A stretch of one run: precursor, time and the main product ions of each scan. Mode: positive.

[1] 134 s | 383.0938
<pre>
182.1191 = 34
183.0983 = 64
197.1075 = 32
221.0793 = 32
223.0944 = 70
225.1105 = 100
234.1283 = 34
294.1324 = 33
381.1008 = 33
383.0953 = 93
</pre>

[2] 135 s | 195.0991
<pre>
97.0625 = 15
97.0997 = 16
136.0490 = 18
138.0973 = 16
149.0936 = 18
150.1014 = 17
151.0349 = 17
177.0906 = 18
182.0548 = 15
195.0984 = 100
</pre>

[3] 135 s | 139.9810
<pre>
97.0643 = 19
109.0272 = 19
113.0938 = 21
115.9682 = 19
116.9637 = 33
121.9691 = 17
123.0440 = 15
123.0814 = 27
126.9627 = 16
139.9805 = 100
</pre>

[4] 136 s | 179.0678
<pre>
96.0954 = 5
108.9940 = 28
124.9923 = 27
157.0663 = 32
161.0638 = 32
161.1009 = 20
168.0712 = 32
171.0535 = 22
175.0602 = 26
179.0651 = 100
</pre>

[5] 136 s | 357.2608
<pre>
183.0972 = 21
189.0196 = 21
205.0858 = 22
213.1700 = 21
214.9677 = 21
275.1405 = 20
301.1316 = 23
331.2223 = 22
355.2839 = 71
357.2613 = 100
</pre>

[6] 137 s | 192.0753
<pre>
129.0861 = 24
135.1275 = 32
141.0921 = 24
150.0941 = 28
157.0812 = 25
160.0461 = 100
168.0716 = 25
169.0598 = 25
181.0796 = 29
192.0750 = 82
</pre>

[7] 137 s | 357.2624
<pre>
158.0395 = 22
166.9801 = 22
171.0988 = 22
173.1112 = 21
183.0942 = 19
200.0941 = 23
220.0046 = 21
264.1198 = 19
355.2783 = 78
357.2615 = 100
</pre>

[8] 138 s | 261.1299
<pre>
98.1014 = 21
157.1415 = 21
174.0122 = 19
178.0532 = 18
184.0991 = 18
220.8813 = 28
228.0806 = 23
234.0765 = 18
238.1456 = 27
261.1316 = 100
</pre>

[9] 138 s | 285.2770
<pre>
95.0826 = 33
129.0477 = 37
135.0836 = 31
187.1137 = 32
203.1514 = 37
209.1198 = 32
220.0990 = 43
224.1027 = 32
250.0631 = 38
285.2762 = 100
</pre>

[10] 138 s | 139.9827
<pre>
88.1103 = 25
95.0477 = 31
97.0620 = 29
102.9710 = 27
111.0794 = 26
116.9658 = 26
118.0477 = 28
123.0439 = 28
123.0770 = 20
139.9802 = 100
</pre>

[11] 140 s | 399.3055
<pre>
104.1080 = 21
199.0999 = 24
207.0006 = 24
222.0767 = 22
223.0989 = 29
239.0859 = 40
275.0382 = 22
301.0983 = 22
301.1466 = 26
399.3084 = 100
</pre>

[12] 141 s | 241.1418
<pre>
81.0701 = 43
121.1022 = 42
149.0681 = 42
153.0878 = 52
183.1725 = 41
199.0606 = 42
201.1856 = 55
205.0915 = 41
223.1304 = 51
241.1389 = 100
</pre>

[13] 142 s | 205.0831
<pre>
86.0620 = 16
123.0776 = 29
139.9796 = 17
141.0913 = 19
145.0203 = 18
149.0277 = 16
163.0548 = 16
172.0482 = 18
187.1300 = 17
205.0822 = 100
</pre>

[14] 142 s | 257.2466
<pre>
97.1016 = 44
111.1171 = 40
150.0624 = 40
156.1398 = 52
183.9804 = 42
197.0404 = 42
205.1227 = 43
239.1449 = 64
241.1421 = 64
257.2439 = 100
</pre>

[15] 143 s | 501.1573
<pre>
185.0796 = 12
200.0631 = 13
223.0918 = 31
226.1092 = 23
267.1593 = 13
281.1316 = 21
295.1117 = 13
324.1790 = 12
459.2100 = 12
501.1560 = 100
</pre>

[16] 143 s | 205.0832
<pre>
112.0811 = 22
123.0807 = 24
130.0841 = 34
141.0896 = 43
143.1035 = 34
147.0439 = 39
173.0353 = 24
187.0918 = 30
196.1316 = 22
205.0818 = 100
</pre>

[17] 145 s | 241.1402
<pre>
132.0256 = 16
152.9451 = 15
162.1017 = 17
165.1278 = 17
181.0471 = 27
207.1340 = 26
219.0149 = 16
223.0991 = 27
225.0791 = 17
241.1412 = 100
</pre>

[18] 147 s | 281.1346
<pre>
123.0550 = 13
127.0433 = 13
149.0225 = 27
150.0251 = 23
185.0791 = 13
207.1437 = 13
222.1360 = 12
223.0973 = 17
265.1437 = 18
281.1343 = 100
</pre>

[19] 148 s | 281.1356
<pre>
84.0908 = 31
149.0228 = 58
150.0224 = 41
169.1219 = 28
193.9273 = 38
209.0854 = 29
224.0561 = 31
239.0977 = 29
264.1296 = 29
281.1357 = 100
</pre>

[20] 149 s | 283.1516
<pre>
121.1044 = 10
181.1626 = 9
185.0770 = 14
223.0947 = 10
247.2449 = 9
255.0875 = 10
263.1192 = 10
265.1409 = 18
281.1375 = 15
283.1522 = 100
</pre>

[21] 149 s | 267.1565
<pre>
85.1025 = 9
95.0546 = 10
135.0783 = 10
154.0486 = 9
235.0936 = 10
249.1094 = 11
249.1448 = 9
250.1564 = 12
251.1270 = 14
267.1562 = 100
</pre>

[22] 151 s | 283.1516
<pre>
121.1021 = 8
125.0589 = 8
132.1078 = 8
133.0817 = 10
139.0802 = 7
155.1040 = 10
177.1110 = 8
265.1391 = 9
281.1375 = 13
283.1509 = 100
</pre>

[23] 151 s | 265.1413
<pre>
95.0492 = 16
111.0417 = 15
117.0346 = 17
119.0890 = 16
153.0951 = 15
171.1017 = 14
217.1272 = 14
222.1122 = 15
249.1084 = 20
265.1415 = 100
</pre>

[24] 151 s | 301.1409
<pre>
96.1012 = 57
137.0616 = 79
188.0886 = 46
201.1219 = 45
237.0302 = 88
268.0846 = 51
283.1811 = 60
284.1700 = 48
299.1458 = 72
301.1383 = 100
</pre>

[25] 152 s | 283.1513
<pre>
95.0883 = 20
133.0842 = 13
208.1003 = 11
223.0983 = 15
243.2346 = 16
249.1427 = 13
265.2496 = 13
267.1590 = 15
281.1334 = 12
283.1496 = 100
</pre>

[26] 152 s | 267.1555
<pre>
86.1007 = 10
185.0498 = 9
209.0755 = 10
209.1134 = 11
248.1332 = 12
249.1128 = 13
249.1496 = 15
250.1116 = 11
251.1267 = 10
267.1559 = 100
</pre>

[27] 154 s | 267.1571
<pre>
99.0429 = 9
185.1295 = 8
203.1428 = 9
210.1156 = 10
217.1270 = 8
225.0223 = 9
249.1131 = 20
249.1467 = 9
265.1378 = 9
267.1556 = 100
</pre>

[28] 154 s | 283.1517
<pre>
105.0451 = 6
133.0844 = 15
147.1058 = 7
149.0922 = 6
183.1004 = 6
206.1061 = 8
221.1029 = 6
265.1407 = 13
281.1398 = 11
283.1530 = 100
</pre>

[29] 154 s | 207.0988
<pre>
95.0864 = 65
127.0477 = 30
142.0927 = 29
149.0558 = 33
151.0430 = 27
189.0522 = 43
189.1096 = 27
194.0545 = 32
197.0990 = 32
207.0974 = 100
</pre>

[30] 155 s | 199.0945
<pre>
123.0783 = 34
140.0482 = 27
163.1183 = 24
166.0591 = 27
171.0717 = 27
180.0751 = 53
181.0866 = 34
183.1015 = 34
183.1397 = 33
199.0934 = 100
</pre>

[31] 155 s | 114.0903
<pre>
95.0826 = 7
103.9498 = 3
114.0908 = 100
</pre>

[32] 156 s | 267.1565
<pre>
99.0448 = 6
109.0249 = 12
135.0833 = 6
181.1249 = 6
249.1140 = 10
249.1506 = 11
250.1447 = 8
251.1243 = 7
265.1092 = 8
267.1547 = 100
</pre>

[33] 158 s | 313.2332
<pre>
97.1055 = 13
109.0652 = 14
146.0611 = 12
151.0338 = 15
151.0762 = 16
165.0562 = 13
193.0808 = 17
205.1238 = 13
297.1533 = 25
313.2331 = 100
</pre>

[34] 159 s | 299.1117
<pre>
194.0529 = 68
209.0767 = 76
223.0962 = 50
233.0860 = 35
239.2391 = 50
263.0901 = 64
268.0736 = 73
281.1966 = 52
297.1681 = 75
299.1140 = 100
</pre>

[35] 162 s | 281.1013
<pre>
149.0242 = 41
193.0477 = 40
205.0825 = 48
259.0620 = 74
263.0901 = 51
265.1388 = 35
268.0737 = 77
277.0786 = 47
279.1169 = 33
281.0995 = 100
</pre>

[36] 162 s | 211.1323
<pre>
99.0439 = 39
133.0981 = 63
137.0944 = 74
151.1091 = 56
153.0924 = 38
167.0707 = 73
169.1231 = 47
193.1206 = 58
194.1301 = 47
211.1343 = 100
</pre>

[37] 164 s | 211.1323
<pre>
97.0644 = 22
99.0432 = 39
135.0812 = 21
135.1143 = 25
153.0905 = 27
169.1208 = 23
175.1143 = 22
192.1427 = 25
193.1226 = 35
211.1312 = 100
</pre>

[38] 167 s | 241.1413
<pre>
99.0441 = 17
109.0635 = 13
125.0977 = 9
143.1073 = 7
177.0886 = 7
199.1332 = 7
207.1373 = 9
223.0966 = 8
223.1331 = 8
241.1396 = 100
</pre>

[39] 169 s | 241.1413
<pre>
99.0426 = 12
129.0522 = 15
143.1072 = 16
159.1159 = 11
187.1151 = 11
206.1251 = 13
207.1355 = 17
223.1292 = 16
225.1491 = 24
241.1405 = 100
</pre>

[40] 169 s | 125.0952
<pre>
83.0493 = 17
83.0833 = 36
93.0310 = 18
94.0174 = 17
102.0309 = 17
107.0849 = 63
125.0964 = 100
</pre>

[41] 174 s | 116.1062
<pre>
88.0729 = 7
89.0569 = 7
99.0448 = 7
116.1063 = 100
</pre>

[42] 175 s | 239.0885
<pre>
83.0819 = 13
99.0666 = 12
157.0164 = 11
179.1135 = 11
212.0886 = 13
220.1343 = 11
222.1625 = 13
223.1308 = 14
235.0996 = 11
239.0883 = 100
</pre>

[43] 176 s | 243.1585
<pre>
99.0429 = 50
109.0630 = 80
119.0863 = 77
125.0975 = 96
143.1032 = 73
153.0883 = 45
155.0744 = 45
189.1310 = 48
207.1376 = 100
225.1464 = 51
</pre>

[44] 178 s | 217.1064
<pre>
111.0794 = 17
142.0976 = 20
158.0770 = 23
173.0787 = 23
173.1296 = 19
174.0673 = 29
184.0749 = 19
187.1165 = 17
199.0701 = 20
217.1071 = 100
</pre>

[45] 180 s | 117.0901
<pre>
87.0590 = 7
89.0579 = 31
98.9440 = 11
101.0593 = 15
117.0896 = 100
</pre>

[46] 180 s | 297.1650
<pre>
149.1335 = 21
159.0683 = 14
165.0857 = 15
203.0683 = 16
239.0884 = 13
245.1165 = 16
279.1288 = 13
279.1764 = 14
295.1504 = 19
297.1662 = 100
</pre>

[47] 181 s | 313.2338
<pre>
105.0716 = 12
129.0680 = 14
165.0858 = 11
209.1174 = 13
237.0902 = 15
254.1084 = 11
279.1395 = 24
294.1381 = 13
311.1447 = 17
313.2336 = 100
</pre>

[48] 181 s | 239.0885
<pre>
85.0286 = 17
85.1019 = 12
95.0826 = 12
151.1139 = 12
157.1011 = 13
193.1196 = 16
203.0686 = 20
205.0913 = 12
221.1146 = 13
239.0888 = 100
</pre>

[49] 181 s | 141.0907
<pre>
81.0696 = 13
95.0457 = 13
95.0843 = 38
97.0635 = 16
99.0488 = 16
122.0579 = 28
123.0770 = 16
123.1189 = 12
129.0319 = 17
141.0886 = 100
</pre>

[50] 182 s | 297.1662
<pre>
131.0458 = 14
149.0596 = 11
187.0772 = 11
191.1060 = 13
203.0691 = 13
214.1405 = 11
245.1120 = 18
279.1555 = 19
295.1486 = 20
297.1680 = 100
</pre>

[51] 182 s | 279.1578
<pre>
99.0788 = 17
120.0815 = 18
149.0223 = 100
151.0406 = 19
165.0904 = 20
171.1248 = 20
175.1154 = 22
205.0815 = 29
245.1173 = 19
279.1598 = 60
</pre>

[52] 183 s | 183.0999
<pre>
95.0884 = 26
97.0637 = 33
123.0414 = 31
137.0587 = 48
140.0455 = 28
155.0715 = 37
156.0861 = 27
165.0905 = 46
167.1497 = 26
183.1013 = 100
</pre>

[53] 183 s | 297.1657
<pre>
149.0572 = 18
159.0809 = 21
187.0740 = 17
199.0970 = 20
203.0711 = 23
245.1193 = 27
279.1336 = 28
295.1289 = 23
295.1530 = 38
297.1665 = 100
</pre>

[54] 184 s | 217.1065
<pre>
111.0396 = 19
129.0546 = 11
145.1042 = 11
151.0260 = 11
155.0691 = 19
156.0749 = 13
173.0781 = 52
174.0657 = 13
199.1010 = 22
217.1050 = 100
</pre>

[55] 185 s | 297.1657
<pre>
101.1074 = 15
149.0599 = 23
159.0058 = 19
160.0755 = 16
173.0276 = 16
245.1127 = 21
277.1161 = 15
293.1276 = 16
295.1483 = 26
297.1689 = 100
</pre>

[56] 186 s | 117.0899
<pre>
87.0435 = 15
89.0583 = 21
98.9559 = 11
117.0896 = 100
</pre>

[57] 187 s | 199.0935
<pre>
95.0870 = 20
109.0665 = 26
119.0846 = 20
133.0624 = 20
137.0618 = 31
155.0701 = 24
181.0801 = 26
181.1207 = 24
183.0978 = 22
199.0930 = 100
</pre>

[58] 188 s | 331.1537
<pre>
137.0604 = 99
155.1050 = 84
163.0770 = 93
167.0622 = 78
207.1022 = 100
227.1106 = 79
267.1026 = 83
295.1286 = 93
320.1036 = 79
329.2164 = 82
</pre>

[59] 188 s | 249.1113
<pre>
105.0686 = 26
123.0760 = 24
139.0820 = 17
170.0720 = 21
204.0748 = 33
207.0578 = 25
216.0735 = 29
231.0971 = 23
231.1226 = 23
249.1118 = 100
</pre>

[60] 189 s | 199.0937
<pre>
79.0564 = 13
85.0616 = 14
123.1211 = 14
155.0664 = 18
155.1065 = 25
181.1206 = 23
183.1105 = 15
188.0695 = 14
196.0826 = 14
199.0933 = 100
</pre>

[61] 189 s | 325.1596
<pre>
135.0799 = 34
137.0611 = 40
149.0953 = 44
165.0895 = 40
183.0997 = 35
291.1999 = 46
307.1876 = 44
309.1680 = 46
323.1454 = 75
325.1616 = 100
</pre>

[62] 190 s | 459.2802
<pre>
89.0603 = 38
133.0849 = 51
151.0383 = 37
172.0986 = 41
177.1155 = 46
181.0505 = 36
254.1006 = 52
255.1194 = 38
267.1586 = 43
459.2762 = 100
</pre>

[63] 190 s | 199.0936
<pre>
75.0430 = 26
95.0505 = 25
109.0625 = 31
117.0090 = 25
140.0447 = 24
145.0923 = 24
165.0667 = 26
165.0923 = 23
181.0290 = 28
199.0941 = 100
</pre>

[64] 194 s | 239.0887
<pre>
85.0359 = 14
99.0417 = 14
109.0632 = 17
123.0813 = 13
135.0791 = 24
179.1059 = 20
220.1058 = 14
221.1133 = 23
223.1312 = 15
239.0885 = 100
</pre>

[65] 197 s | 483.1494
<pre>
155.0717 = 5
181.0493 = 100
182.0513 = 12
199.0578 = 10
231.0644 = 7
265.1414 = 6
267.1556 = 9
268.1614 = 4
325.0909 = 8
343.1017 = 5
</pre>

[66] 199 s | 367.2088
<pre>
133.0671 = 12
183.1007 = 17
183.1494 = 36
205.1290 = 16
218.1271 = 15
236.1407 = 15
287.1539 = 12
349.1993 = 20
365.1955 = 23
367.2082 = 100
</pre>

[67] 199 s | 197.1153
<pre>
85.0617 = 17
111.0781 = 16
138.0678 = 16
140.0468 = 32
167.9785 = 19
169.0472 = 17
178.1313 = 16
179.1065 = 26
181.0449 = 18
197.1152 = 100
</pre>

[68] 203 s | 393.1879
<pre>
149.0240 = 9
154.1238 = 7
167.0704 = 15
205.1289 = 5
211.0945 = 5
261.1479 = 5
313.2091 = 6
391.1689 = 5
391.2118 = 10
393.1878 = 100
</pre>

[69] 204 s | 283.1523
<pre>
99.0404 = 14
137.0956 = 12
165.0921 = 13
166.0923 = 11
167.1077 = 11
205.1234 = 13
247.1263 = 15
265.1398 = 14
265.1832 = 14
283.1506 = 100
</pre>

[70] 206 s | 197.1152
<pre>
113.0239 = 18
119.0897 = 14
141.0168 = 15
151.0738 = 28
152.0759 = 23
161.0948 = 24
168.1020 = 19
169.0476 = 29
187.0810 = 16
197.1153 = 100
</pre>

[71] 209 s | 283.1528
<pre>
99.0441 = 19
101.0605 = 11
107.0883 = 9
165.0904 = 10
183.1016 = 20
209.0815 = 9
264.1594 = 9
265.1433 = 16
266.1479 = 11
283.1516 = 100
</pre>

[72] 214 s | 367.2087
<pre>
125.0959 = 8
156.1379 = 16
183.1486 = 32
184.1495 = 9
205.1291 = 16
243.1542 = 10
251.1264 = 9
349.2056 = 11
365.1935 = 56
367.2094 = 100
</pre>

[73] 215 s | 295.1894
<pre>
99.0420 = 65
109.0631 = 76
111.0815 = 68
141.0899 = 76
153.0895 = 73
193.1201 = 67
259.2036 = 74
277.1747 = 82
277.2149 = 64
279.1378 = 100
</pre>

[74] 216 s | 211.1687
<pre>
93.0714 = 52
108.0888 = 51
135.0443 = 49
135.1161 = 50
169.1244 = 49
175.1444 = 53
176.1535 = 63
193.1224 = 52
193.1606 = 100
211.1663 = 76
</pre>

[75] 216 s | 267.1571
<pre>
101.0592 = 9
109.0998 = 10
145.0961 = 8
207.1378 = 8
209.1140 = 11
223.1278 = 11
231.1391 = 16
233.1518 = 11
249.1486 = 17
267.1558 = 100
</pre>

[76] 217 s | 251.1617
<pre>
81.0708 = 13
111.1192 = 12
125.0945 = 13
177.0888 = 15
205.0249 = 15
229.0755 = 14
230.0461 = 13
232.1368 = 12
249.1491 = 15
251.1594 = 100
</pre>

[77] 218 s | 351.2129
<pre>
153.0939 = 7
167.1171 = 9
333.1750 = 8
333.2061 = 10
335.2172 = 7
335.2787 = 9
341.1098 = 8
349.1588 = 7
349.1979 = 23
351.2136 = 100
</pre>

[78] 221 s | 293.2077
<pre>
109.0650 = 89
125.0965 = 67
127.1133 = 61
147.1176 = 92
149.1316 = 70
153.0908 = 68
175.1121 = 73
211.1328 = 86
275.1601 = 88
275.2036 = 100
</pre>

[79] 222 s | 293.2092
<pre>
99.0422 = 92
137.0571 = 83
147.1182 = 82
189.0878 = 80
191.1107 = 100
193.1576 = 85
195.1375 = 88
276.1896 = 91
277.1815 = 94
293.2121 = 95
</pre>

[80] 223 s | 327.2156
<pre>
107.0852 = 55
109.0627 = 71
133.1003 = 53
143.1053 = 92
157.1023 = 55
167.1055 = 56
291.1937 = 84
293.2113 = 56
309.2052 = 100
327.2118 = 74
</pre>

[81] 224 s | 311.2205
<pre>
95.0840 = 45
119.0830 = 45
125.0946 = 100
131.0854 = 48
133.1004 = 48
155.1073 = 87
257.1874 = 65
292.2006 = 54
293.2081 = 54
309.1651 = 69
</pre>

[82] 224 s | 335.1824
<pre>
89.0589 = 12
173.0927 = 11
185.1254 = 9
195.0263 = 14
205.0769 = 9
263.1608 = 10
293.2122 = 10
319.1895 = 11
333.1653 = 22
335.1826 = 100
</pre>

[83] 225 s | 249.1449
<pre>
109.0631 = 17
118.9934 = 12
120.0825 = 13
131.0905 = 13
169.1062 = 20
171.1174 = 24
189.1305 = 12
228.1045 = 12
233.1521 = 12
249.1437 = 100
</pre>

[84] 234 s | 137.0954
<pre>
91.0569 = 5
93.0682 = 10
95.0459 = 5
95.0846 = 5
108.0908 = 6
109.1003 = 12
119.0855 = 11
122.0740 = 11
123.0792 = 6
137.0955 = 100
</pre>

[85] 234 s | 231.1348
<pre>
87.0405 = 14
123.0703 = 9
151.0797 = 9
163.0751 = 9
171.0742 = 12
172.0991 = 21
197.1158 = 9
211.0620 = 10
215.1454 = 16
231.1335 = 100
</pre>

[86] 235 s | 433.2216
<pre>
107.0510 = 50
131.0493 = 40
187.1073 = 35
227.1291 = 40
245.1380 = 52
307.1660 = 100
308.1704 = 43
349.1801 = 60
431.2607 = 68
433.2177 = 64
</pre>

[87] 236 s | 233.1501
<pre>
83.0493 = 17
106.0849 = 29
147.0770 = 16
150.1014 = 14
172.0940 = 31
181.0395 = 15
201.0993 = 16
213.1113 = 15
222.1062 = 15
233.1508 = 100
</pre>

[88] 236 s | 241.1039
<pre>
95.0884 = 9
99.0457 = 9
127.0791 = 9
168.0737 = 8
171.1185 = 8
195.1362 = 11
203.1797 = 8
210.1071 = 8
213.1148 = 8
241.1031 = 100
</pre>

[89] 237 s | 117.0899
<pre>
75.0440 = 15
89.0584 = 13
99.0825 = 9
117.0899 = 100
</pre>

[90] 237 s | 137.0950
<pre>
91.0589 = 10
94.0598 = 13
95.0477 = 10
105.0391 = 9
109.0666 = 12
109.1008 = 14
110.0655 = 9
119.0813 = 12
122.0755 = 17
137.0954 = 100
</pre>

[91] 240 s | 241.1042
<pre>
93.0717 = 7
99.0429 = 7
133.0984 = 6
149.1407 = 7
153.0908 = 7
173.1331 = 7
205.1246 = 7
209.1493 = 8
225.1438 = 7
241.1046 = 100
</pre>

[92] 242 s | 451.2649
<pre>
165.0888 = 10
241.1051 = 8
251.1254 = 9
310.1660 = 9
335.1451 = 9
335.1805 = 8
393.2232 = 10
449.2140 = 17
449.2508 = 36
451.2648 = 100
</pre>

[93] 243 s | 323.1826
<pre>
99.0390 = 32
135.0790 = 25
155.1302 = 34
203.1089 = 31
209.1515 = 29
259.9747 = 39
289.1826 = 34
307.1874 = 33
321.1631 = 40
323.1829 = 100
</pre>

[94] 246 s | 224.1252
<pre>
125.0589 = 25
151.0383 = 27
155.1090 = 17
163.0726 = 24
177.1682 = 19
184.0748 = 18
201.0852 = 20
207.1344 = 25
213.0945 = 18
224.1251 = 100
</pre>

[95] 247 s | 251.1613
<pre>
127.1091 = 6
159.1270 = 5
160.0502 = 5
175.1101 = 11
193.1237 = 5
233.1492 = 11
234.0704 = 5
234.1504 = 6
235.1684 = 18
251.1617 = 100
</pre>

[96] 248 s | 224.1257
<pre>
99.0435 = 41
121.1032 = 35
123.1167 = 48
147.0778 = 40
149.0959 = 38
160.0352 = 33
165.0920 = 40
184.0613 = 30
207.1406 = 59
224.1277 = 100
</pre>

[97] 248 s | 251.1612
<pre>
111.0833 = 2
121.1009 = 2
133.1162 = 2
139.1130 = 2
175.1090 = 2
191.1004 = 3
233.1508 = 3
234.1696 = 2
235.1690 = 4
251.1614 = 100
</pre>

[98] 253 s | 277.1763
<pre>
85.0653 = 12
99.0429 = 13
149.0205 = 26
157.0712 = 14
170.0928 = 19
201.1650 = 14
248.1491 = 13
258.1681 = 13
259.1624 = 17
277.1761 = 100
</pre>

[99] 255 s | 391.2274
<pre>
125.0945 = 41
157.0847 = 46
177.0915 = 39
181.0448 = 35
245.1454 = 46
355.2106 = 38
373.2199 = 100
374.2171 = 31
389.1942 = 36
389.2417 = 48
</pre>

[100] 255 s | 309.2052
<pre>
99.0393 = 32
119.0818 = 30
153.0953 = 36
155.1042 = 30
167.1055 = 42
291.1930 = 31
293.1737 = 34
293.2115 = 64
307.1856 = 32
309.2031 = 100
</pre>

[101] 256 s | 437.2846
<pre>
99.0427 = 7
181.0556 = 8
227.1309 = 7
249.1430 = 7
251.1271 = 6
251.1592 = 20
377.2275 = 8
435.2345 = 42
435.2702 = 51
437.2870 = 100
</pre>

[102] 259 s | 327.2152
<pre>
155.1050 = 42
163.1151 = 71
223.1293 = 65
249.1848 = 67
257.1646 = 52
281.1403 = 54
291.1929 = 69
293.2066 = 52
309.2077 = 82
327.2136 = 100
</pre>

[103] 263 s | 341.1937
<pre>
99.0429 = 14
123.0792 = 15
153.0902 = 19
155.1022 = 12
171.0998 = 22
207.1008 = 15
207.1360 = 12
289.1744 = 16
336.1031 = 12
341.1917 = 100
</pre>

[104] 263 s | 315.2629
<pre>
107.0876 = 10
179.1080 = 10
202.1044 = 12
212.2006 = 100
213.2029 = 22
278.2192 = 10
295.2266 = 19
296.2269 = 22
313.2329 = 31
315.2626 = 12
</pre>

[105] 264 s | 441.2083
<pre>
99.0430 = 7
127.0741 = 6
227.1278 = 5
251.1681 = 9
405.2289 = 5
423.1605 = 6
438.2266 = 6
439.2300 = 14
439.3086 = 6
441.2114 = 100
</pre>

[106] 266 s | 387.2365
<pre>
157.0838 = 34
189.1111 = 59
209.1260 = 65
267.2536 = 33
282.2387 = 35
283.2492 = 35
351.2165 = 50
371.2109 = 37
385.2874 = 40
387.2346 = 100
</pre>

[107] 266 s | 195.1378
<pre>
81.0708 = 28
109.1061 = 23
123.1183 = 32
135.1166 = 45
149.1344 = 49
154.0625 = 41
159.1177 = 27
163.0727 = 28
177.1306 = 26
195.1355 = 100
</pre>

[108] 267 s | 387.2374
<pre>
125.0981 = 23
143.1074 = 31
153.0976 = 25
209.1272 = 30
233.1106 = 29
282.2435 = 23
351.2097 = 25
368.2345 = 47
385.2956 = 24
387.2377 = 100
</pre>

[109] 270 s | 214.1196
<pre>
91.0513 = 12
93.0652 = 27
129.1258 = 12
135.1151 = 12
151.1459 = 18
160.1283 = 16
167.0495 = 13
195.1378 = 20
196.1374 = 19
214.1186 = 100
</pre>

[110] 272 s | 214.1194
<pre>
76.0382 = 19
81.0683 = 18
85.0616 = 30
90.0562 = 18
111.0815 = 20
149.1304 = 24
151.0236 = 19
168.1588 = 18
210.0985 = 19
214.1180 = 100
</pre>

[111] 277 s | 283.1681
<pre>
107.0484 = 100
108.0489 = 9
109.0534 = 8
133.0655 = 9
147.0781 = 13
149.1337 = 8
183.0999 = 6
189.1253 = 24
223.1328 = 7
283.1670 = 75
</pre>

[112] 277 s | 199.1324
<pre>
95.0827 = 100
97.1015 = 73
107.0835 = 74
109.1029 = 53
111.0433 = 86
125.0953 = 100
135.0768 = 75
171.1386 = 99
181.1535 = 64
199.1312 = 59
</pre>

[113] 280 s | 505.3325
<pre>
95.0860 = 8
107.0464 = 5
227.1277 = 5
237.1404 = 5
246.1395 = 6
251.1617 = 5
469.3269 = 6
470.3497 = 5
503.3114 = 20
505.3326 = 100
</pre>

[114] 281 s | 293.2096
<pre>
99.0424 = 30
107.0836 = 39
109.0988 = 34
159.1135 = 37
165.0895 = 33
169.0934 = 30
175.1109 = 30
235.1301 = 35
277.2120 = 37
293.2085 = 100
</pre>

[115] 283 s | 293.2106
<pre>
93.0675 = 50
99.0448 = 52
109.1018 = 51
159.1151 = 55
183.1048 = 50
250.0441 = 45
275.2009 = 100
277.1422 = 48
277.1772 = 40
291.1834 = 45
</pre>

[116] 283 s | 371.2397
<pre>
109.1028 = 12
143.0804 = 14
177.0966 = 14
181.1189 = 13
211.1382 = 14
229.1394 = 13
239.1365 = 14
351.2544 = 12
353.2271 = 16
371.2393 = 100
</pre>

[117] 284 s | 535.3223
<pre>
127.1126 = 11
172.0950 = 9
263.1650 = 10
267.1553 = 29
401.2162 = 14
475.2677 = 16
479.2949 = 12
505.2338 = 13
533.3082 = 46
535.3209 = 100
</pre>

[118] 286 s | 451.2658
<pre>
167.1034 = 15
193.1189 = 17
229.1507 = 13
307.1466 = 14
345.2085 = 15
351.2089 = 16
393.2202 = 18
415.2382 = 15
449.2479 = 93
451.2649 = 100
</pre>

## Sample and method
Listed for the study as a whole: Homo sapiens, environmental samples
Instrument: maXis
Study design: Untargeted MS/MS of swabs from human skin (hand) and from surfaces in their homes (walls and floors of living room, bedroom, kitchen, bathroom) in Amazon cities. The design allows comparing body skin with house surfaces and surfaces between rooms and cities.
Preparation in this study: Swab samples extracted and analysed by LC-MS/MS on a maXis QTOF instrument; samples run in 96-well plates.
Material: house floor surface
Data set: Amazon skin and environmental samples
